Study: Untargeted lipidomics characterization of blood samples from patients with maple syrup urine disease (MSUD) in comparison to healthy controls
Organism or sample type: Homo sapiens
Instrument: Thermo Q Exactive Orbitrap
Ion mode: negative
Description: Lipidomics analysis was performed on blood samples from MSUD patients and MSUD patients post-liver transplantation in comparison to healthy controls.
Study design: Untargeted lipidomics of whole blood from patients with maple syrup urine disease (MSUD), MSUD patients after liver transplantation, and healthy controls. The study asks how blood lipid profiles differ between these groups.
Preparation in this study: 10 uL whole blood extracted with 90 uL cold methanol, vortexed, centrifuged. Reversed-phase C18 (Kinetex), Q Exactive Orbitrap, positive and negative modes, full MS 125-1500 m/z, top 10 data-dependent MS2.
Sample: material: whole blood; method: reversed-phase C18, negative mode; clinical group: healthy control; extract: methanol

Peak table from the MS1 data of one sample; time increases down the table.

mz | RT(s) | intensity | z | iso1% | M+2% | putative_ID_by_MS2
810.5656 | 180 | 3.8e5 | 1 | 45 | 29 |
719.5350 | 180 | 3.8e5 | 1 | 44 | - |
815.5542 | 180 | 3.6e5 | - | - | - |
883.6547 | 180 | 5.3e5 | 1 | 56 | - |
439.3793 | 180 | 3.4e5 | 1 | 35 | - |
714.5082 | 180 | 3.2e5 | 1 | 39 | - |
564.3442 | 182 | 1.7e7 | 1 | 36 | 8 |
759.5660 | 182 | 1.6e7 | 1 | 44 | - |
671.4661 | 182 | 4.1e6 | 1 | 38 | 9 | PA 34:2, C37H69O8P [M-H]-
760.5160 | 182 | 2.2e6 | 1 | 42 | - |
887.6854 | 182 | 2.1e6 | 1 | 53 | 17 |
845.5072 | 182 | 1.2e6 | 1 | 59 | - |
695.4659 | 182 | 8.8e5 | 1 | 42 | - |
862.6159 | 182 | 8.3e5 | 1 | 47 | 14 |
685.5278 | 182 | 5.8e5 | 1 | 39 | - |
346.1772 | 182 | 4.4e5 | - | - | - |
519.3479 | 182 | 4.4e5 | 1 | 37 | - |
745.5512 | 182 | 3.6e5 | 1 | 47 | - |
818.4880 | 182 | 3.1e5 | 1 | 62 | - |
885.5500 | 182 | 1.5e7 | 1 | 55 | 17 |
834.5293 | 182 | 8.6e6 | 1 | 67 | - |
744.5190 | 182 | 6.5e5 | 1 | 46 | - |
1285.7626 | 182 | 5.0e5 | 1 | 72 | 32 |
1225.7420 | 182 | 4.0e5 | 1 | 67 | - |
747.5187 | 182 | 3.9e5 | - | - | - |
810.5294 | 183 | 5.3e7 | 1 | 50 | 14 |
861.5500 | 183 | 3.6e6 | 1 | 47 | - | PI 36:2, C45H83O13P [M-H]-
697.4816 | 183 | 9.3e5 | 1 | 48 | 12 |
832.5114 | 183 | 7.6e5 | 1 | 52 | - |
748.5187 | 183 | 3.2e5 | 1 | 30 | - |
747.5662 | 184 | 1.2e7 | 1 | 47 | 12 |
786.5293 | 184 | 7.6e6 | 1 | 45 | - | PS 36:2, C42H78NO10P [M-H]-
885.6696 | 184 | 1.2e6 | 1 | 58 | - |
339.3267 | 184 | 1.1e6 | 1 | 26 | - |
779.5918 | 184 | 7.0e5 | 1 | 43 | - |
824.5446 | 184 | 4.8e5 | 1 | 54 | - | C45H79NO10P-
784.5479 | 184 | 3.4e5 | 1 | 46 | - |
770.5338 | 184 | 3.3e5 | 1 | 51 | - |
445.3688 | 184 | 3.0e5 | - | - | - |
647.4659 | 185 | 1.1e6 | 1 | 41 | - |
777.5767 | 185 | 1.0e6 | 1 | 48 | - |
365.3424 | 185 | 7.3e5 | - | - | - |
1082.6842 | 185 | 6.5e5 | 1 | 58 | - |
774.5303 | 185 | 3.9e5 | 1 | 42 | - |
773.5348 | 185 | 3.0e5 | - | - | - |
836.5439 | 185 | 6.6e6 | 1 | 61 | - |
673.4815 | 185 | 6.5e6 | 1 | 42 | 9 | PA 34:1, C37H71O8P [M-H]-
814.5594 | 185 | 1.8e6 | 1 | 42 | - |
773.5820 | 185 | 5.3e5 | - | - | - |
762.5309 | 186 | 5.8e6 | 1 | 48 | - |
1376.0467 | 186 | 4.6e5 | 1 | 99 | 42 |
778.5396 | 186 | 4.0e5 | 1 | 40 | - |
453.3948 | 186 | 3.0e5 | 1 | 28 | - |
761.5815 | 188 | 1.4e8 | 1 | 45 | 12 |
838.5598 | 188 | 9.5e6 | 1 | 52 | - |
1464.1480 | 188 | 7.7e6 | 1 | 96 | 45 |
687.5432 | 188 | 4.7e6 | 1 | 41 | 7 |
863.5655 | 188 | 2.6e6 | - | - | - |
920.6316 | 188 | 1.9e6 | 1 | 58 | 17 |
1448.1212 | 188 | 1.1e6 | 1 | 66 | 31 |
723.4973 | 188 | 8.7e5 | 1 | 48 | - | PA 38:4, C41H73O8P [M-H]-
913.5807 | 188 | 3.8e5 | 1 | 62 | - |
796.5490 | 188 | 3.2e5 | - | - | - |
788.5449 | 188 | 2.5e7 | 1 | 45 | 16 |
699.4975 | 188 | 2.2e6 | 1 | 42 | 15 | PA 36:2, C39H73O8P [M-H]-
737.5368 | 188 | 7.7e5 | 1 | 34 | - |
1493.1170 | 188 | 6.3e5 | - | - | - |
787.5973 | 189 | 9.0e6 | 1 | 50 | - |
864.5745 | 189 | 4.8e6 | 1 | 88 | - |
812.9704 | 189 | 1.1e6 | 2 | 75 | - |
799.9625 | 189 | 9.9e5 | 2 | 88 | - |
775.5486 | 189 | 8.4e5 | - | - | - |
776.5482 | 189 | 6.9e5 | - | - | - |
774.5759 | 189 | 4.5e5 | - | - | - |
353.3425 | 189 | 3.9e5 | 1 | 29 | - |
764.5953 | 190 | 4.4e6 | 1 | 29 | - |
659.5140 | 190 | 2.8e6 | - | - | - |
712.4922 | 190 | 9.6e5 | - | - | - | PE 34:3, C39H72NO8P [M-H]-
772.5495 | 190 | 6.4e5 | - | - | - |
826.5603 | 190 | 6.0e5 | 1 | 55 | - |
822.5655 | 190 | 2.8e5 | 1 | 52 | - |
816.5761 | 191 | 1.9e8 | 1 | 50 | - | PC 34:2, C42H80NO8P [M+CH3COO]-
738.5080 | 191 | 7.5e7 | 1 | 48 | 27 | PE 36:4, C41H74NO8P [M-H]-
840.5757 | 191 | 2.7e7 | 1 | 51 | - |
762.5074 | 191 | 2.2e7 | 1 | 46 | - | PE 38:6, C43H74NO8P [M-H]-
758.5790 | 191 | 7.9e6 | - | - | - |
775.5972 | 191 | 7.7e6 | 1 | 50 | - |
866.5903 | 191 | 7.3e6 | 1 | 43 | - |
720.4974 | 191 | 7.0e6 | - | - | - |
325.1842 | 191 | 4.3e6 | 1 | 20 | 5 | C18H29O3S-
311.1686 | 191 | 4.3e6 | 1 | 20 | 5 |
802.5604 | 191 | 4.3e6 | 1 | 55 | - | C43H81NO10P-
675.4971 | 191 | 3.0e6 | 1 | 42 | 14 | PA 34:0, C37H73O8P [M-H]-
339.1997 | 191 | 2.7e6 | 1 | 18 | 5 |
791.5640 | 191 | 2.0e6 | - | - | - |
201.0247 | 191 | 1.7e6 | - | - | - |
767.5409 | 191 | 1.7e6 | 1 | 60 | - |
708.4982 | 191 | 1.7e6 | - | - | - |
297.1528 | 191 | 1.3e6 | 1 | 20 | - |
778.5608 | 191 | 1.2e6 | 1 | 55 | 14 |
